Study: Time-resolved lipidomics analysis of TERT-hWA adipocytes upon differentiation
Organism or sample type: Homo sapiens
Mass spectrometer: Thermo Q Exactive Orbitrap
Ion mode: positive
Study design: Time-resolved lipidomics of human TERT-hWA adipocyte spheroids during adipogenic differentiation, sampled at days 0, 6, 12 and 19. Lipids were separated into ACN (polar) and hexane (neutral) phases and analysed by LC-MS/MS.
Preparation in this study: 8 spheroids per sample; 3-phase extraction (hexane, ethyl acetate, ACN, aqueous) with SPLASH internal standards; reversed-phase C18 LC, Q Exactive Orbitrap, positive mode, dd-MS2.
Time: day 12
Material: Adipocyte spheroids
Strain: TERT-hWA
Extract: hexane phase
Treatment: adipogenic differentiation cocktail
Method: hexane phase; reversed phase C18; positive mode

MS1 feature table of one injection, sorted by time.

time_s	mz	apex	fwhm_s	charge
819	271.033	4.6e4	13	-
819	450.358	4.5e4	48	-
819	330.300	4.3e4	19	-
819	1075.815	4.1e4	13	-
821	348.990	5.5e4	78	-
821	429.320	4.6e4	21	-
824	783.611	4.8e4	48	-
824	322.223	4.8e4	181	-
827	797.628	2.1e5	30	1
827	704.582	2.0e5	13	1
827	735.554	1.6e5	13	-
827	734.629	1.6e5	27	1
827	738.625	1.5e5	19	1
827	743.580	1.4e5	11	1
827	727.530	1.3e5	11	-
827	252.997	4.5e4	43	-
827	672.778	4.2e4	45	-
829	730.599	2.4e5	16	1
829	754.653	8.6e4	27	-
829	736.644	6.9e4	27	-
829	753.526	6.4e4	19	-
829	554.177	5.8e4	186	-
829	252.181	5.1e4	51	-
829	313.162	4.9e4	32	-
832	787.581	3.9e5	16	1
832	791.530	2.7e5	14	-
832	792.672	2.3e5	32	1
832	814.604	1.6e5	14	-
832	807.503	1.5e5	14	-
832	539.387	1.3e5	11	-
832	855.645	7.8e4	14	-
832	251.164	4.8e4	81	-
832	335.221	4.5e4	56	-
835	794.688	2.5e5	24	1
835	538.381	2.2e5	19	-
835	1049.800	2.0e5	19	1
835	744.499	1.0e5	11	-
835	626.845	8.8e4	543	-
835	906.826	6.6e4	27	-
835	393.288	5.8e4	70	-
835	762.820	5.1e4	48	-
835	267.158	4.8e4	205	-
835	272.222	4.6e4	62	-
838	637.540	2.1e5	11	-
838	717.483	2.0e5	14	1
838	724.609	1.7e5	14	-
838	770.648	1.5e5	11	-
838	863.487	1.5e5	14	-
838	793.614	1.5e5	14	-
838	826.711	1.2e5	16	-
838	796.500	1.1e5	14	-
838	783.691	7.0e4	51	-
838	326.254	5.4e4	598	-
838	268.176	4.7e4	116	-
840	654.613	4.1e5	14	1
840	654.642	2.4e5	14	-
840	831.669	1.2e5	22	-
840	355.283	1.0e5	16	-
840	684.804	7.7e4	419	-
840	261.243	5.8e4	355	-
840	456.230	5.3e4	191	-
840	253.216	4.4e4	24	-
843	832.703	3.1e5	43	1
843	837.659	2.4e5	67	1
843	666.565	8.3e4	11	-
843	560.422	6.1e4	46	-
843	827.613	5.9e4	11	-
843	272.259	5.6e4	54	-
843	467.374	5.6e4	14	-
843	296.243	5.5e4	205	-
846	806.687	3.0e5	48	1
846	798.573	2.6e5	16	1
846	803.529	1.4e5	27	-
846	761.570	1.3e5	27	-
846	876.729	6.2e4	67	-
846	644.495	5.4e4	67	-
846	388.255	4.5e4	43	-
851	694.598	4.1e5	22	1
851	732.614	3.7e5	22	1
851	699.554	2.0e5	22	1
851	490.870	1.6e5	707	-
851	722.630	1.0e5	22	-
851	753.544	8.8e4	11	-
851	376.060	6.1e4	54	-
851	340.930	5.9e4	67	-
851	438.349	5.5e4	56	-
851	710.519	5.2e4	16	-
854	737.570	1.7e5	24	1
854	317.115	1.5e5	59	-
854	780.671	1.3e5	73	1
854	785.627	1.1e5	19	-
854	682.807	1.0e5	648	-
854	760.644	8.9e4	19	-
854	715.527	7.2e4	22	-
854	878.742	7.1e4	137	-
854	702.414	6.2e4	13	-
854	536.804	5.2e4	45	-
854	276.119	5.0e4	35	-
854	495.835	4.6e4	51	-
857	746.543	3.8e5	13	1
